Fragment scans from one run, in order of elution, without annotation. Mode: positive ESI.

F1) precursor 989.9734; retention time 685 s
mz | I
---: | ---:
265.2529 | 3
577.5183 | 5
578.5220 | 7
603.5336 | 50
604.5374 | 62
605.5509 | 8
606.5532 | 12
631.5671 | 5
632.5698 | 10
634.5864 | 3
660.6009 | 3
661.6122 | 6
662.6158 | 11
687.6284 | 7
688.6323 | 16
689.6426 | 67
690.6454 | 100
692.6636 | 3
715.6602 | 4
716.6633 | 10
972.9044 | 10
986.7556 | 3

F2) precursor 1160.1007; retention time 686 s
mz | I
---: | ---:
575.5030 | 18
576.5077 | 18
577.5198 | 52
578.5229 | 52
579.5346 | 12
580.5391 | 12
601.5196 | 33
602.5237 | 36
603.5355 | 93
604.5388 | 100
605.5513 | 35
606.5538 | 41
629.5493 | 3
630.5529 | 4
857.7611 | 7
858.7615 | 23
859.7732 | 8
860.7778 | 23
868.7841 | 4
885.7901 | 20
886.7935 | 58
1143.0317 | 20

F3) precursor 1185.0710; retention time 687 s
mz | I
---: | ---:
575.5053 | 2
577.5181 | 3
601.5195 | 25
603.5349 | 54
605.5502 | 25
629.5507 | 6
631.5660 | 5
867.7805 | 2
883.7728 | 9
885.7892 | 28
887.8091 | 2
911.8051 | 6
1168.0408 | 6
1185.0703 | 100

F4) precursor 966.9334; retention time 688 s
mz | I
---: | ---:
552.5051 | 2
577.5155 | 4
578.5248 | 6
579.5251 | 8
580.5298 | 10
581.5330 | 2
605.5441 | 3
608.5672 | 3
663.6256 | 9
664.6295 | 6
665.6306 | 12
666.6395 | 10
667.6435 | 12
689.6433 | 5
691.6218 | 2
691.6516 | 6
692.6581 | 11
693.6602 | 9
694.6757 | 2
721.6765 | 2
949.8973 | 2
966.9232 | 100

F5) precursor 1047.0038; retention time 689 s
mz | I
---: | ---:
74.0985 | 2
88.1160 | 1
102.1296 | 14
577.4915 | 1
601.5060 | 2
601.5269 | 2
603.5201 | 1
603.5476 | 2
625.5106 | 1
629.5472 | 1
687.6237 | 2
689.6356 | 4
699.6528 | 1
701.6829 | 3
713.6207 | 1
715.6633 | 7
717.6817 | 5
764.6743 | 1
986.7716 | 1
1014.9412 | 1
1029.7578 | 2
1046.9966 | 100

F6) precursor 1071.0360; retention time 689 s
mz | I
---: | ---:
74.1006 | 1
100.1139 | 2
504.5103 | 1
522.5212 | 2
586.5748 | 1
604.5920 | 1
690.6406 | 1
730.7034 | 1
758.7185 | 1
760.7648 | 1
786.7637 | 8
788.7847 | 12
804.7534 | 1
804.7830 | 1
806.8147 | 1
814.7983 | 16
816.7936 | 1
832.8072 | 1
842.8154 | 2
842.8447 | 2
870.8701 | 1
1071.0245 | 100

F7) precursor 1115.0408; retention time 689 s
mz | I
---: | ---:
549.4907 | 11
551.4999 | 5
561.5192 | 3
563.5370 | 6
575.5031 | 43
577.5208 | 15
589.5582 | 7
601.5146 | 5
603.5314 | 11
813.7900 | 6
814.7972 | 9
815.8012 | 24
817.8170 | 5
840.8172 | 9
841.8185 | 29
842.8300 | 3
843.8399 | 10
857.7532 | 14
868.8375 | 3
869.8575 | 8
1098.0621 | 87
1115.0286 | 100

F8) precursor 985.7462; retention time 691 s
mz | I
---: | ---:
102.1297 | 18
577.5198 | 14
578.5228 | 14
599.5065 | 11
600.5062 | 22
601.5163 | 34
602.5241 | 49
603.5414 | 17
604.5421 | 24
605.5427 | 9
684.6126 | 15
685.6119 | 63
686.6223 | 96
687.6338 | 73
688.6380 | 100
688.6785 | 20
700.6603 | 18
712.6487 | 19
903.7570 | 11
968.8771 | 36
982.7341 | 10
985.7492 | 28

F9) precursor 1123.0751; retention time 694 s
mz | I
---: | ---:
236.2387 | 3
262.2534 | 7
264.2685 | 6
528.5042 | 2
558.5618 | 3
584.5777 | 4
586.5937 | 8
612.6060 | 6
614.6227 | 2
754.7031 | 6
782.7405 | 18
810.7747 | 4
838.7859 | 5
838.8126 | 4
840.8158 | 69
842.8336 | 41
858.8350 | 2
866.8288 | 66
868.8497 | 41
894.8638 | 15
896.8914 | 2
1123.0675 | 100

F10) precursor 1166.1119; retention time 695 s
mz | I
---: | ---:
262.2536 | 6
264.2687 | 4
584.5762 | 4
586.5912 | 6
612.6059 | 10
780.7196 | 5
782.7367 | 5
808.7502 | 7
864.8131 | 9
866.8295 | 100
868.8444 | 91
870.8619 | 3
892.8456 | 37
894.8610 | 35
1149.0856 | 78

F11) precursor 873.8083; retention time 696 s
mz | I
---: | ---:
263.2368 | 3
573.4871 | 20
574.4903 | 36
575.5046 | 40
576.5066 | 100
577.5236 | 6
578.5219 | 11
599.5038 | 25
600.5063 | 57
601.5185 | 11
602.5242 | 26
838.7329 | 3
856.7477 | 39

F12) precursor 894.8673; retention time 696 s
mz | I
---: | ---:
262.2541 | 7
263.2580 | 1
264.2695 | 3
509.4954 | 1
523.4714 | 1
537.5222 | 5
551.5091 | 3
565.5569 | 8
593.5883 | 5
594.5574 | 1
597.4868 | 3
599.5018 | 2
607.5626 | 3
612.6089 | 11
613.6134 | 1
614.6179 | 3
621.6181 | 39
635.5986 | 2
649.6473 | 13
877.7277 | 2
877.8524 | 5
894.8652 | 100

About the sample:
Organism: Homo sapiens
Material: white adipose tissue
Method: positive ion mode
Treatment: vehicle control (untreated)
Study: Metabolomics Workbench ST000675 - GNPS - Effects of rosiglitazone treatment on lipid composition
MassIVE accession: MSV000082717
